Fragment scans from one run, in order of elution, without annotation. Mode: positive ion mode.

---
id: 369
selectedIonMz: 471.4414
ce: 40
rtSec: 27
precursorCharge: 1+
mz_values: [149.0446,249.8258,300.9765,471.4371]
intensity_values: [76,63,100,80]

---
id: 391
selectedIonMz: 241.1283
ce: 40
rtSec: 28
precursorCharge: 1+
mz_values: [81.0340,109.0286,181.0501,196.0990]
intensity_values: [30,46,100,31]

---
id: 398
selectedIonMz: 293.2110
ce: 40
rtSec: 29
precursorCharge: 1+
mz_values: [73.0027,75.9222,103.1309,107.9312,114.0499,214.7597,214.7847,293.2099]
intensity_values: [8,8,8,9,9,13,100,20]

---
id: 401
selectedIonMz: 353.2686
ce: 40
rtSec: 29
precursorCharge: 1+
mz_values: [115.9789,130.1423,135.1362,300.9712]
intensity_values: [36,40,33,100]

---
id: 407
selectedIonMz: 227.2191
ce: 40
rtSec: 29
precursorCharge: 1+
mz_values: [59.0319,69.0707,73.0475,75.0271,77.0424,91.0579,93.0370,167.0715,203.0295]
intensity_values: [100,39,54,54,92,88,46,39,28]

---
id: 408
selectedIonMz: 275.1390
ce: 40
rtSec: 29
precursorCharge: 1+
mz_values: [62.3775,84.8198,100.2725,117.2347,161.0222,161.8230,173.6752,197.6153,216.7022,275.1385]
intensity_values: [16,12,11,12,12,12,11,11,100,62]

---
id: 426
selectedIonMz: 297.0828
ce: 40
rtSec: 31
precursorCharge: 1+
mz_values: [55.9351,72.9377,161.8697,162.8776,172.8619,179.8802,180.8881,190.8723,197.8909,201.8647,208.8826,209.8841,218.8674,226.8933,227.8950,236.8779,246.8624,250.8936,254.8884,264.8726,268.9042,282.8832]
intensity_values: [3,4,5,9,10,11,18,40,13,4,100,4,3,58,3,21,3,3,13,36,2,11]

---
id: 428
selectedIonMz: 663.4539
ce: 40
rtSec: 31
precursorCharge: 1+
mz_values: [91.0121,161.1708,273.6948,300.9637,663.4635]
intensity_values: [44,47,46,54,100]

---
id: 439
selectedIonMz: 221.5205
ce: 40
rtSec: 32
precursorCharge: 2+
mz_values: [58.0658,59.0691,74.0607,84.9603,90.9771,146.0605,148.0757,156.8904,160.0758,160.9233,174.9009,188.9186,192.9115,206.9283,210.9217,215.8219,224.9381]
intensity_values: [100,3,4,5,4,3,6,3,6,3,9,2,11,5,3,6,3]

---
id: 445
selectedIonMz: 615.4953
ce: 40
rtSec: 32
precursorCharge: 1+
mz_values: [296.9639,300.9716,615.4954]
intensity_values: [6,17,100]

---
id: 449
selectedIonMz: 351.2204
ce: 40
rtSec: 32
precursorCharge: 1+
mz_values: [56.9655,84.9603,90.9772,132.9285,158.9282,160.9236,188.9189,206.9298,215.0507,215.0755,218.8679,224.9400,232.9269,276.8640,282.9040,294.8742,300.9615,319.1938,322.8681,322.9138,336.8868,337.2047]
intensity_values: [36,55,59,16,22,24,16,32,15,91,36,33,16,38,34,32,28,100,16,19,21,72]

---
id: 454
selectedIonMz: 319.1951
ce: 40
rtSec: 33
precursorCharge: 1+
mz_values: [51.9405,56.9655,71.9524,72.9601,84.9602,86.0970,97.9677,110.9753,128.9857,160.9234,174.9014,188.9188,206.9294,212.8503,218.8691,220.8833,224.9392,258.8551,276.8638,294.8746,300.9464,319.1937]
intensity_values: [3,32,8,3,17,3,5,8,7,5,3,4,7,3,12,4,7,3,10,12,4,100]

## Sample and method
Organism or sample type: Triticum aestivum
Acquired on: Thermo Q Exactive HF-X Orbitrap
Run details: extract: 80% methanol; strain: Zhoumai 22; material: grain; method: positive polarity, C18; cultivar: ZM22; chromatography: Reversed phase; Thermo Hypersil GOLD C18 (100 x 2.1mm, 1.9um)
Dataset: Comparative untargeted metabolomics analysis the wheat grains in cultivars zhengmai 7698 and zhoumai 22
